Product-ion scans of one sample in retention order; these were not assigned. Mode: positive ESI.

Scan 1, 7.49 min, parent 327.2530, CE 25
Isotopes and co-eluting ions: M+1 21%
327.2503 100
221.1701 39
206.0416 39
133.0860 66
127.1129 43
109.1017 46
89.0604 85

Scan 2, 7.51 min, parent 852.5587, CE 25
852.5593 13
570.5478 14
361.0254 6
360.0288 5
359.0285 9
357.0683 13
356.0706 10
355.0701 18
301.0588 4
299.0613 8
285.0100 7
283.0190 100
91.0580 7

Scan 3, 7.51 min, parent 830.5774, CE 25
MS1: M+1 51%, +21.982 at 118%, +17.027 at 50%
570.5471 47
250.2530 9
184.0736 100
146.9821 5
86.0970 9

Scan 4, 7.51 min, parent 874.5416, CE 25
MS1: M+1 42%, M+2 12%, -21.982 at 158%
874.5411 56
286.9905 100

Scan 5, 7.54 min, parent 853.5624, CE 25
853.5720 11
571.5525 13
362.0285 5
361.0286 9
360.0301 9
359.0291 6
358.0697 9
357.0688 17
356.0705 16
355.0692 15
301.0593 5
300.0620 7
299.0624 9
285.0100 8
284.0222 18
283.0192 100
265.0082 4
167.0556 5
91.0579 9

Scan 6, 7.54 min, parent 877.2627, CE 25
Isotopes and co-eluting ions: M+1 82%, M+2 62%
552.3251 23
472.7408 21
97.4815 100

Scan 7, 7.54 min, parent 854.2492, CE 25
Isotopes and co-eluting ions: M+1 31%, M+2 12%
767.4564 16
572.5566 19
373.1008 17
372.1042 14
361.0267 24
360.0324 13
358.0697 27
357.0669 68
356.0679 29
355.0678 30
325.9967 10
301.0587 20
300.0601 14
299.0612 16
287.0076 19
286.0094 13
285.0197 12
284.0220 30
283.0192 100
184.0736 28
91.0582 20

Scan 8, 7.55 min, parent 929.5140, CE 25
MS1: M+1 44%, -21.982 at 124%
929.5153 51
286.9904 100
177.9512 4
128.8443 4
88.1126 5

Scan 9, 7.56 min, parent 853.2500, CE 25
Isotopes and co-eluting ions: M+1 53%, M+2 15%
593.5295 6
571.5496 20
430.0905 5
361.0273 7
360.0299 8
359.0269 6
358.0685 12
357.0687 18
356.0708 13
355.0702 18
300.0617 7
299.0610 7
287.0068 5
286.0097 6
284.0222 12
283.0192 100
223.0633 5
184.0738 5
91.0580 7

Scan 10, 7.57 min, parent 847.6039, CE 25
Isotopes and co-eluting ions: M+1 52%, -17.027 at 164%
833.8258 22
779.5316 41
580.4586 73
570.5460 100
265.8571 20
146.9821 34
120.9668 24

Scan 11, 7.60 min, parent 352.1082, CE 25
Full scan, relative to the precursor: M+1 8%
102.1283 100
97.4835 6

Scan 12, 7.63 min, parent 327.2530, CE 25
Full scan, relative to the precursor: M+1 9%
327.2515 100
306.9764 41
148.0660 44
133.0858 55
127.1121 77
118.8552 49
109.1013 53
95.0861 62
89.0604 68
81.0702 49

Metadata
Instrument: Thermo Q Exactive Orbitrap
Run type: pooled QC
Method: positive ion mode
Sample: sample source: Renal cancer cells (RCC4) Factor Value[Ion; chromatography: Reversed phase; ACQUITY UPLC CSH C18 (150 x 2.1mm,1.7um); material: Renal cancer cells (RCC4)
Study: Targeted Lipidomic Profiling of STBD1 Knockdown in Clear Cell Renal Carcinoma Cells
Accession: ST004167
